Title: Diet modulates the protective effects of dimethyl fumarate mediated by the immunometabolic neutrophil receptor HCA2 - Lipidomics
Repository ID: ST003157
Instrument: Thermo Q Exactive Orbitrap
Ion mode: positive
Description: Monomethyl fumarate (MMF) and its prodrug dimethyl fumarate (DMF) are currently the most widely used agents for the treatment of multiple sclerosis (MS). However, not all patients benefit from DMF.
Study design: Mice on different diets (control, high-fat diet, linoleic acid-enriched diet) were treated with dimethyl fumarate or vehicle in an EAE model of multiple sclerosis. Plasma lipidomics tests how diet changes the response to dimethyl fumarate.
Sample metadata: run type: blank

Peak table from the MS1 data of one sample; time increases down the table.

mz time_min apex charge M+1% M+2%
904.838 16.08 7.0e3 - - -
909.787 16.10 7.9e3 - - -
766.659 16.10 6.9e3 - - -
792.674 16.12 1.5e4 1 50 -
771.614 16.12 1.2e4 - - -
924.774 16.12 7.8e3 - - -
687.205 16.12 6.9e3 - - -
797.630 16.15 2.2e4 1 49 -
928.847 16.15 7.5e3 - - -
399.180 16.20 7.0e3 - - -
492.121 16.22 7.5e3 - - -
1458.239 16.22 7.1e3 - - -
911.837 16.25 7.8e3 - - -
725.840 16.25 7.5e3 - - -
563.503 16.25 7.0e3 - - -
1459.236 16.27 1.1e4 1 109 -
1008.803 16.30 7.5e3 - - -
407.046 16.32 3.3e4 - - -
579.537 16.32 1.3e4 - - -
1309.385 16.32 1.0e4 1 96 -
456.887 16.32 9.5e3 - - -
1018.842 16.32 7.1e3 - - -
721.510 16.37 8.7e3 - - -
662.544 16.37 7.8e3 - - -
1308.220 16.40 2.7e4 1 113 -
645.545 16.40 1.4e4 - - -
1278.337 16.42 1.6e4 1 99 -
898.797 16.42 1.1e4 - - -
557.882 16.45 1.3e4 - - -
884.819 16.45 1.3e4 - - -
476.134 16.45 1.3e4 - - -
494.484 16.45 1.2e4 - - -
604.869 16.45 1.2e4 - - -
724.881 16.45 1.1e4 - - -
672.857 16.45 1.0e4 - - -
890.833 16.45 1.0e4 - - -
754.859 16.45 1.0e4 - - -
642.877 16.47 1.6e4 - - -
721.597 16.47 1.4e4 - - -
710.866 16.47 1.4e4 - - -
872.822 16.47 1.4e4 - - -
1077.800 16.47 1.2e4 - - -
1231.395 16.47 1.2e4 1 82 -
872.722 16.47 1.2e4 - - -
628.861 16.47 1.1e4 - - -
964.869 16.47 9.6e3 - - -
860.857 16.47 9.0e3 - - -
678.905 16.47 9.0e3 - - -
900.782 16.47 8.9e3 - - -
897.073 16.47 8.5e3 - - -
808.587 16.47 7.7e3 - - -
1093.791 16.47 7.1e3 - - -
1022.305 16.49 2.7e4 1 81 78
1131.771 16.49 1.5e4 - - -
1182.764 16.49 1.3e4 - - -
938.789 16.49 1.2e4 - - -
882.866 16.49 1.2e4 - - -
1016.804 16.49 1.2e4 - - -
1100.764 16.49 1.2e4 - - -
1012.794 16.49 1.1e4 - - -
965.255 16.49 1.1e4 - - -
910.899 16.49 1.1e4 - - -
832.798 16.49 1.0e4 - - -
688.523 16.49 9.9e3 - - -
940.814 16.49 9.7e3 - - -
929.804 16.49 9.5e3 - - -
1111.790 16.49 9.5e3 - - -
968.774 16.49 9.4e3 - - -
1076.785 16.49 9.4e3 - - -
804.834 16.49 9.3e3 - - -
965.807 16.49 9.3e3 - - -
996.831 16.49 9.3e3 - - -
465.102 16.49 9.1e3 - - -
867.875 16.49 9.1e3 - - -
1043.806 16.49 8.9e3 - - -
1195.768 16.49 8.7e3 - - -
960.776 16.49 8.7e3 - - -
560.849 16.49 8.4e3 - - -
1213.775 16.49 8.3e3 - - -
500.935 16.49 7.9e3 - - -
628.196 16.49 7.5e3 - - -
381.316 16.51 1.2e4 - - -
1250.752 16.51 1.1e4 - - -
908.864 16.51 1.1e4 - - -
1168.749 16.51 1.1e4 - - -
725.840 16.51 1.1e4 - - -
980.801 16.51 1.1e4 - - -
943.816 16.51 9.9e3 - - -
746.892 16.51 9.9e3 - - -
975.820 16.51 9.8e3 - - -
541.457 16.51 9.7e3 - - -
734.880 16.51 9.4e3 - - -
1057.821 16.51 9.1e3 - - -
1223.800 16.51 8.9e3 - - -
997.789 16.51 8.7e3 - - -
802.867 16.51 8.1e3 - - -
468.892 16.51 7.4e3 - - -
969.798 16.51 7.4e3 - - -
575.848 16.51 7.0e3 - - -
657.588 16.53 1.1e4 - - -
